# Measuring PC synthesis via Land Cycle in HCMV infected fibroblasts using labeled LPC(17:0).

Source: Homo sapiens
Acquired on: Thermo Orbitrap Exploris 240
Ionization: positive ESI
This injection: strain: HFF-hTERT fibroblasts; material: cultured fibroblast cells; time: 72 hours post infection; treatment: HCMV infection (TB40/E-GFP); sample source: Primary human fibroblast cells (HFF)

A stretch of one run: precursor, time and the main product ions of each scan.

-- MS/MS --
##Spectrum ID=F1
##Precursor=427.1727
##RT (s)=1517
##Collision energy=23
427.172 (100.0%)
76.983 (26.5%)
88.978 (24.6%)
274.801 (23.0%)
346.720 (22.3%)
245.237 (22.3%)
76.938 (21.3%)
101.956 (20.2%)
64.941 (17.6%)

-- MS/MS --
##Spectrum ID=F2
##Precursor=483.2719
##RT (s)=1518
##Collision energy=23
483.271 (100.0%)
209.888 (16.9%)
75.073 (16.5%)
166.149 (15.8%)
64.924 (15.4%)
352.219 (14.5%)
66.022 (14.2%)

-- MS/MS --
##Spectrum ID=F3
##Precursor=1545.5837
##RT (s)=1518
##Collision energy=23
1470.084 (100.0%)
1124.772 (83.3%)
309.647 (78.8%)
306.825 (75.8%)
1366.890 (74.5%)
1295.628 (74.2%)
560.220 (73.1%)
763.104 (71.6%)

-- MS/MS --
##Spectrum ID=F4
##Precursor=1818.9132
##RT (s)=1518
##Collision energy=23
1717.248 (100.0%)
158.331 (88.7%)
178.643 (86.5%)
251.765 (83.1%)
588.444 (83.1%)
153.654 (82.2%)
461.176 (78.0%)
174.759 (66.8%)

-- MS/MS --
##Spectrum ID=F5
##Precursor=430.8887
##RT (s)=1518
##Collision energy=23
361.027 (100.0%)
236.144 (52.3%)
243.010 (48.7%)
63.959 (45.4%)
67.995 (44.2%)
131.909 (41.5%)

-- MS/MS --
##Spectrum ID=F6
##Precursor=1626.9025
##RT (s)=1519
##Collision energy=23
910.106 (100.0%)
535.787 (97.2%)
222.671 (95.9%)
667.574 (91.7%)
697.345 (90.7%)
697.266 (86.6%)
267.041 (86.2%)
534.696 (80.4%)

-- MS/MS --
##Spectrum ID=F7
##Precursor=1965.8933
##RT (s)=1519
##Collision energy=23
1329.601 (100.0%)
416.591 (94.5%)
1473.979 (87.9%)
307.386 (86.1%)
1792.305 (84.9%)
645.008 (81.1%)
308.803 (79.8%)
516.492 (77.9%)
210.459 (72.4%)
181.625 (68.7%)

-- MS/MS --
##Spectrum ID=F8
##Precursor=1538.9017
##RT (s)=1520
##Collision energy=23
670.947 (100.0%)
1360.447 (91.1%)
363.341 (89.8%)
821.554 (85.9%)
1380.341 (85.5%)
159.170 (82.5%)
485.558 (81.1%)
259.049 (75.7%)

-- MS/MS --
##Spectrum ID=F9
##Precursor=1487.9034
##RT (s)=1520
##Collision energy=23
222.191 (100.0%)
283.987 (95.5%)
1184.379 (93.6%)
1211.916 (90.3%)
526.079 (90.1%)
365.723 (89.7%)

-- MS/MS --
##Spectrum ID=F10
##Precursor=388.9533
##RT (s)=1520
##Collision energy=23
123.228 (100.0%)
326.725 (99.8%)
207.011 (99.0%)
68.224 (95.9%)
113.798 (89.9%)
133.812 (86.3%)

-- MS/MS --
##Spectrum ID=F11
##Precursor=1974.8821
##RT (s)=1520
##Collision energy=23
703.797 (100.0%)
1223.344 (95.4%)
585.727 (91.0%)
381.064 (90.1%)
533.940 (89.6%)

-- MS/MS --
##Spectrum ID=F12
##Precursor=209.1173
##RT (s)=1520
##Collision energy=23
209.117 (100.0%)
135.080 (72.8%)

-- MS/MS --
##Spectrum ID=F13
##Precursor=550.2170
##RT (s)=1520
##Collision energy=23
387.228 (100.0%)
342.142 (89.2%)
131.830 (89.1%)
499.537 (87.9%)
169.127 (85.7%)
397.058 (84.6%)
335.838 (84.1%)
102.073 (80.3%)
84.009 (79.9%)
82.883 (79.3%)

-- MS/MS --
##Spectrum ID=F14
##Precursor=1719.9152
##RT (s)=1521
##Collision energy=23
543.540 (100.0%)
894.827 (98.7%)
802.750 (96.1%)
742.208 (90.9%)
793.243 (89.9%)
1357.657 (88.9%)
266.278 (87.9%)
1593.978 (80.5%)
398.396 (79.7%)
164.979 (79.1%)

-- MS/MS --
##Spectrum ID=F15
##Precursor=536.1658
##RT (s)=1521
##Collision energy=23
299.062 (100.0%)
503.106 (30.0%)
233.856 (27.7%)
296.285 (25.7%)
281.052 (24.7%)
394.020 (24.0%)
153.901 (23.9%)
59.923 (19.8%)

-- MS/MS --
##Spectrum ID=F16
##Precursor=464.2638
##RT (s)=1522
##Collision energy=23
299.596 (100.0%)
193.504 (97.3%)
57.378 (94.6%)
154.603 (94.4%)
220.164 (89.5%)

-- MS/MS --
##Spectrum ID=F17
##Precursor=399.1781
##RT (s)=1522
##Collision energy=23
399.178 (100.0%)
193.859 (2.6%)
51.921 (2.4%)
384.699 (2.4%)
349.727 (2.3%)
111.851 (2.3%)
51.060 (2.2%)

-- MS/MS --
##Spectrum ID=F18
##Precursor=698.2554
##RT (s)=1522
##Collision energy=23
239.095 (100.0%)
369.123 (82.9%)
221.084 (69.2%)
134.898 (65.9%)
295.103 (62.1%)
446.028 (57.3%)
104.087 (56.7%)
361.072 (55.4%)
518.173 (55.0%)
264.322 (54.9%)
165.193 (54.8%)
80.948 (52.2%)
497.858 (52.2%)
102.872 (45.5%)

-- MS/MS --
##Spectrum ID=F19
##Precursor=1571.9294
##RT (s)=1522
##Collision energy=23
1263.912 (100.0%)
678.719 (92.9%)
1457.535 (85.3%)
866.240 (82.2%)
761.947 (81.2%)
318.467 (70.6%)

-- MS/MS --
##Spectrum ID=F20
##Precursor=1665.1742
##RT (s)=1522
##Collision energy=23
221.873 (100.0%)
735.992 (99.9%)
277.432 (94.7%)
566.486 (94.4%)
200.958 (91.5%)
198.195 (91.1%)
187.463 (82.4%)

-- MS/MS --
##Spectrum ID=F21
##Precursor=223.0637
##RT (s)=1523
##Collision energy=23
223.064 (100.0%)
151.895 (21.4%)
83.047 (19.5%)
185.854 (19.3%)
56.083 (17.4%)
50.050 (16.8%)

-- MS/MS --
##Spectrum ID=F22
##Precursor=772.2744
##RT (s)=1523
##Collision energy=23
221.084 (100.0%)
545.468 (84.3%)
369.121 (75.1%)
681.723 (73.5%)
564.948 (69.7%)
110.026 (68.5%)
499.848 (66.3%)
205.957 (63.1%)
602.593 (62.8%)
139.868 (62.5%)
194.894 (61.2%)
195.765 (60.9%)
284.172 (60.4%)
97.004 (58.8%)
143.117 (56.3%)

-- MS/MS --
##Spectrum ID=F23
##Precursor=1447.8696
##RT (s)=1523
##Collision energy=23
253.533 (100.0%)
245.932 (86.8%)
687.631 (84.7%)
223.196 (82.2%)

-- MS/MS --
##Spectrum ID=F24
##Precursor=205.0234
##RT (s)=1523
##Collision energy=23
205.023 (100.0%)
88.978 (19.2%)
127.045 (15.3%)
57.087 (12.8%)
164.920 (11.6%)

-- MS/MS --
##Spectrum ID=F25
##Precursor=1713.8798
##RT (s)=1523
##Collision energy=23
186.825 (100.0%)
1025.675 (95.0%)
679.113 (91.7%)
359.814 (91.6%)
774.223 (91.5%)
203.476 (91.4%)
320.941 (90.5%)
364.300 (87.4%)
1274.573 (86.5%)

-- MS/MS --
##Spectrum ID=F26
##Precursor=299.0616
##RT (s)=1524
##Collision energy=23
225.128 (100.0%)
131.025 (65.9%)
195.238 (59.5%)

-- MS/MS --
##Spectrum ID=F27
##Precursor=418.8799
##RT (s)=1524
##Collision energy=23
65.663 (100.0%)
71.639 (89.2%)
56.839 (88.0%)
318.406 (82.5%)
57.901 (81.7%)
137.255 (79.3%)
155.330 (78.8%)
108.679 (77.1%)
167.353 (74.5%)
70.264 (73.2%)
194.655 (73.0%)
170.223 (71.5%)

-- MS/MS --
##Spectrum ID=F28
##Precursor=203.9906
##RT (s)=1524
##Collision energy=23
203.990 (100.0%)
65.951 (15.0%)
88.978 (14.4%)
147.095 (14.3%)
141.041 (13.0%)
87.982 (13.0%)
82.060 (12.9%)
108.933 (12.8%)

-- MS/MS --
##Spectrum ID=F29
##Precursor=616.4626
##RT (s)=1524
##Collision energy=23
168.217 (100.0%)
209.847 (97.2%)
490.329 (91.8%)
168.878 (90.0%)
219.135 (89.8%)
439.690 (88.4%)
476.783 (85.6%)

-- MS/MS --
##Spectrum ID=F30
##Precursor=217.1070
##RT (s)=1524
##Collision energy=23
217.107 (100.0%)
155.071 (46.1%)
119.007 (22.4%)
118.980 (21.9%)
187.163 (19.4%)
48.952 (18.6%)
117.025 (18.5%)

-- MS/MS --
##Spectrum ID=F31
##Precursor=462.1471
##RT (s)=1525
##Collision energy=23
145.928 (100.0%)
166.730 (91.9%)
61.962 (91.5%)
135.205 (89.2%)
313.751 (87.8%)
147.303 (86.1%)

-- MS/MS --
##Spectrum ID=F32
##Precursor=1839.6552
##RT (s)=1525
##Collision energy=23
225.314 (100.0%)
327.481 (94.4%)
1698.779 (93.2%)
310.144 (90.8%)
951.201 (89.9%)
443.322 (83.8%)
411.937 (81.8%)
307.892 (80.6%)
155.101 (77.2%)

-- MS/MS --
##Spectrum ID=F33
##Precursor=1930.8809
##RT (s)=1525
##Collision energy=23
1132.694 (100.0%)
1830.688 (91.7%)
253.770 (91.1%)
155.601 (84.2%)
479.142 (76.6%)
455.154 (75.0%)
554.836 (74.7%)
157.907 (73.9%)
379.037 (67.2%)

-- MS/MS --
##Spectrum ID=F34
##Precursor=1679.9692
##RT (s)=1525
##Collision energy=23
1333.340 (100.0%)
384.121 (89.4%)
302.461 (76.3%)
183.270 (71.0%)
190.399 (70.6%)

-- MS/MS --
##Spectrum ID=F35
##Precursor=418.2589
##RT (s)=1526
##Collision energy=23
403.571 (100.0%)
365.612 (99.6%)
388.590 (97.4%)
193.052 (97.3%)
88.226 (88.8%)
82.524 (86.2%)
106.673 (80.8%)

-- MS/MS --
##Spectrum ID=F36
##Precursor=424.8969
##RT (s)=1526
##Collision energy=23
363.077 (100.0%)
242.015 (96.8%)
250.744 (87.6%)
274.157 (84.1%)

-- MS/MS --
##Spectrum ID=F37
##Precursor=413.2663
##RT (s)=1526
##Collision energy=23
413.265 (100.0%)
111.118 (36.0%)
73.034 (34.4%)
175.208 (31.4%)
244.956 (30.0%)
78.055 (29.4%)
69.100 (27.9%)

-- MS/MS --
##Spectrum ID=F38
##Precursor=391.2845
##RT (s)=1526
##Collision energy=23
80.007 (100.0%)
301.273 (99.4%)
231.260 (98.8%)
170.020 (88.4%)

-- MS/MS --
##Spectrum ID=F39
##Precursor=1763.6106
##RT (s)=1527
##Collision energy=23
531.809 (100.0%)
1014.452 (97.3%)
326.974 (89.5%)
905.575 (85.2%)
159.479 (78.8%)
152.932 (76.8%)
155.692 (76.7%)

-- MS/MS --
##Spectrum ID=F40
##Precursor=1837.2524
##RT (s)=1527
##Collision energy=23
1542.090 (100.0%)
713.992 (93.6%)
173.207 (87.7%)
1395.180 (87.5%)
411.666 (86.9%)
228.419 (82.4%)
287.689 (80.5%)
1187.833 (77.5%)
451.884 (75.6%)
466.793 (75.3%)
394.467 (74.7%)
247.246 (74.0%)

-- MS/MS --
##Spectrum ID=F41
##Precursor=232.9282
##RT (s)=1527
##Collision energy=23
111.144 (100.0%)
216.123 (87.2%)
162.084 (85.0%)
74.051 (73.5%)

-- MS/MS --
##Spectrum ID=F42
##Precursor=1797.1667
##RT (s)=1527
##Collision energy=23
974.557 (100.0%)
1500.417 (99.3%)
1235.928 (97.2%)
354.862 (95.1%)
388.018 (91.4%)
911.902 (85.7%)
1402.301 (83.0%)
462.590 (80.3%)
352.312 (78.8%)
179.940 (71.5%)

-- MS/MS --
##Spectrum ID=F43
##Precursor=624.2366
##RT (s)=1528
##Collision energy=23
239.095 (100.0%)
78.029 (78.2%)
205.999 (75.5%)
129.099 (74.0%)
221.083 (72.0%)
365.369 (67.4%)
75.898 (65.9%)
408.425 (65.7%)

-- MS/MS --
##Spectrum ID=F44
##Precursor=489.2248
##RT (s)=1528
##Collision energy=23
489.226 (100.0%)
407.863 (10.1%)
250.260 (9.1%)
213.901 (9.0%)
70.913 (8.5%)
155.085 (8.5%)
339.356 (8.3%)

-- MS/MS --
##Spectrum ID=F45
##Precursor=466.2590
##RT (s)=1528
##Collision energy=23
179.559 (100.0%)
274.605 (84.8%)
53.638 (84.2%)
119.774 (82.8%)
207.472 (81.8%)
197.185 (77.7%)
191.693 (76.8%)
300.738 (71.2%)
57.321 (70.8%)
87.784 (69.0%)

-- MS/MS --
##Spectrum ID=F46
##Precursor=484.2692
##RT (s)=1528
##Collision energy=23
398.893 (100.0%)
356.704 (93.8%)
140.133 (88.9%)
358.838 (84.2%)
82.033 (83.5%)
144.826 (82.1%)

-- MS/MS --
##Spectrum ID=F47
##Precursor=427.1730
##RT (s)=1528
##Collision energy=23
427.174 (100.0%)
365.692 (22.3%)
213.919 (21.8%)
172.899 (21.4%)
165.143 (19.9%)
279.928 (18.1%)

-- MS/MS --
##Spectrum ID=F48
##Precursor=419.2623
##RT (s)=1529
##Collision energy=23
384.191 (100.0%)
66.950 (94.6%)
51.945 (94.1%)
237.754 (94.0%)
129.900 (93.5%)
387.153 (92.8%)

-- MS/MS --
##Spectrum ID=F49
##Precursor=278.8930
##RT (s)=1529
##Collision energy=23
153.145 (100.0%)
105.079 (90.7%)
190.939 (84.1%)

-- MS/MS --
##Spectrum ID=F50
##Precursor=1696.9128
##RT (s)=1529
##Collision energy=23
1570.819 (100.0%)
1137.585 (84.2%)
1143.477 (84.1%)
1448.155 (82.3%)
1285.412 (77.8%)
839.544 (75.3%)
256.551 (73.2%)
329.523 (70.1%)
234.913 (64.9%)

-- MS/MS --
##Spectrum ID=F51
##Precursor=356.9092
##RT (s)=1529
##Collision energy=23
66.076 (100.0%)
58.624 (89.8%)
339.606 (88.7%)
300.166 (87.4%)

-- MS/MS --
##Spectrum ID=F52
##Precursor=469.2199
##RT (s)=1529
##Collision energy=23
469.221 (100.0%)
59.049 (35.2%)
257.951 (30.5%)
156.864 (28.5%)
122.843 (28.5%)

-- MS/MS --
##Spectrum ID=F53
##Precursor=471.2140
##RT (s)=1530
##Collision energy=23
471.213 (100.0%)
63.939 (22.5%)
57.984 (19.0%)
89.968 (18.0%)
109.108 (17.8%)
245.969 (17.7%)
130.172 (16.8%)

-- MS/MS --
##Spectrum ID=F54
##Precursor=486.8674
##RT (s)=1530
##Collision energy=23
212.886 (100.0%)
71.104 (98.3%)
179.966 (97.5%)
171.219 (94.9%)
249.225 (93.7%)

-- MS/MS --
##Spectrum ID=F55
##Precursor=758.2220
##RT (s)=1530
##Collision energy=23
299.062 (100.0%)
429.089 (57.4%)
503.108 (54.0%)
355.070 (39.2%)
415.037 (36.2%)
359.029 (33.6%)
281.051 (24.7%)
239.094 (24.6%)
221.084 (16.4%)
225.043 (15.4%)
167.056 (10.8%)
341.019 (9.5%)
295.104 (9.4%)
758.223 (7.4%)
149.045 (6.3%)
273.190 (5.1%)
313.112 (4.6%)
143.820 (4.5%)

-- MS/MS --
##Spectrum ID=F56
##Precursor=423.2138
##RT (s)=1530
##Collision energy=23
423.214 (100.0%)
109.609 (8.9%)
63.430 (8.7%)
135.079 (8.3%)
181.695 (8.2%)
103.553 (8.1%)
115.563 (8.0%)
63.861 (7.9%)
57.484 (7.8%)
56.432 (7.7%)
62.436 (7.4%)
94.229 (7.3%)
192.599 (7.2%)
94.721 (7.1%)
68.878 (6.9%)
91.567 (6.7%)

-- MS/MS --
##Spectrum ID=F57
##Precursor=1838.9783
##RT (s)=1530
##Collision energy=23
486.214 (100.0%)
950.419 (95.1%)
1264.957 (91.1%)
487.478 (85.1%)
159.891 (82.9%)
559.081 (80.6%)
534.786 (80.1%)
245.715 (80.0%)

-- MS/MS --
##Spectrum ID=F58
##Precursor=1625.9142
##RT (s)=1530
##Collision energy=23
307.309 (100.0%)
151.175 (94.0%)

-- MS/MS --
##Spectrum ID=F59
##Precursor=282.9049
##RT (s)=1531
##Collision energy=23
264.855 (100.0%)
210.834 (99.6%)
235.904 (96.6%)

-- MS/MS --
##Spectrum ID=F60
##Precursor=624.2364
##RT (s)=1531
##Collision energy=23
163.059 (100.0%)
66.916 (99.9%)
118.900 (98.9%)
80.884 (98.3%)
574.877 (97.7%)
457.092 (93.3%)
